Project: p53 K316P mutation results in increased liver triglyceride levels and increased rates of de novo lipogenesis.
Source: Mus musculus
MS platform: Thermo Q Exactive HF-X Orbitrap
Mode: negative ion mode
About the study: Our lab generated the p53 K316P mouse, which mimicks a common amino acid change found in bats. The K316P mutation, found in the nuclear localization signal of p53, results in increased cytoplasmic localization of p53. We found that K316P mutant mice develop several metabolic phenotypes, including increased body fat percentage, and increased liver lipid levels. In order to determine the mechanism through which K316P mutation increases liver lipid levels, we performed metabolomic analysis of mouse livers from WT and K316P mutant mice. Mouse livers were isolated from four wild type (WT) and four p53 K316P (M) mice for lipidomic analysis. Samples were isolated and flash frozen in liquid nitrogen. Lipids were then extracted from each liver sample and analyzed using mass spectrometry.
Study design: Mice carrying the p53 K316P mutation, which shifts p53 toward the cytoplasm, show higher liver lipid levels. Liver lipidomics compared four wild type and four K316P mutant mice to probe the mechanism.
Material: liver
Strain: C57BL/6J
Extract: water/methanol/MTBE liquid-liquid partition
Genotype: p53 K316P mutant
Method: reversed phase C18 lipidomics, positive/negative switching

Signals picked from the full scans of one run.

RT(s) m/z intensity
966 433.0106 1.0e5
966 680.0362 9.3e4
966 446.9901 8.8e4
966 315.0073 8.6e4
967 717.7506 3.1e5
967 302.2055 2.7e5
967 428.9977 1.2e5
967 1473.9789 1.2e5
967 427.0011 1.1e5
967 418.9950 9.1e4
967 302.9875 8.0e4
969 397.2270 4.2e5
969 310.1779 1.7e5
969 856.6053 1.1e5
969 280.9847 1.0e5
969 527.0151 9.9e4
969 340.9845 9.3e4
969 398.9880 8.9e4
969 385.0099 7.9e4
970 829.8773 1.8e5
971 376.9856 1.4e5
971 633.0372 1.1e5
971 714.5084 9.4e4
973 811.5338 2.8e5
973 387.1212 1.8e5
973 704.7380 1.7e5
973 857.9099 1.1e5
973 328.9841 1.0e5
973 420.9921 1.0e5
974 1799.2323 1.6e5
976 431.0130 1.3e5
976 483.0077 1.1e5
977 731.7663 3.3e5
977 487.0203 1.7e5
977 1769.1839 1.5e5
977 765.5267 1.5e5
977 218.7289 1.2e5
977 437.0230 1.2e5
977 278.9869 1.1e5
977 347.0125 1.1e5
977 465.0168 1.0e5
977 405.0164 1.0e5
978 1784.5985 4.5e5
978 337.2058 3.7e5
978 759.7977 2.7e5
978 886.5536 2.0e5
978 835.5337 1.8e5
978 250.9947 9.1e4
978 449.0038 8.6e4
980 297.1533 3.8e5
980 913.9717 1.7e5
980 977.6495 1.5e5
980 852.5743 1.1e5
980 395.0123 1.1e5
980 326.9881 1.0e5
980 392.9976 9.2e4
980 336.9908 9.1e4
981 745.7820 3.4e5
981 673.4824 2.7e5
981 764.5235 2.1e5
981 324.9910 1.3e5
981 816.8663 1.2e5
981 343.0000 1.2e5
981 297.2437 1.2e5
981 376.9853 1.1e5
981 283.0011 1.1e5
983 1258.1260 1.0e6
983 1325.1172 1.9e5
983 400.9854 1.3e5
983 458.9892 1.3e5
983 469.0294 1.2e5
983 830.8797 1.2e5
983 411.0070 1.1e5
983 354.2043 1.1e5
984 863.5103 4.2e5
984 439.0019 1.7e5
984 454.0365 1.4e5
984 1698.2271 1.4e5
984 382.9945 1.2e5
984 669.0523 1.2e5
984 361.0096 9.9e4
984 368.9793 9.6e4
985 447.0074 1.5e5
985 350.9886 1.5e5
985 1185.8335 1.4e5
985 783.5011 1.2e5
987 898.1060 4.5e5
987 744.5551 1.6e5
987 401.0038 1.5e5
987 418.9946 1.4e5
987 298.9934 1.2e5
987 467.0143 1.1e5
987 360.9905 1.0e5
987 348.9909 1.0e5
987 313.0096 7.9e4
988 1228.8297 1.7e5
988 358.9946 1.6e5
988 519.0266 1.2e5
988 501.0365 1.1e5
990 321.2108 4.4e5
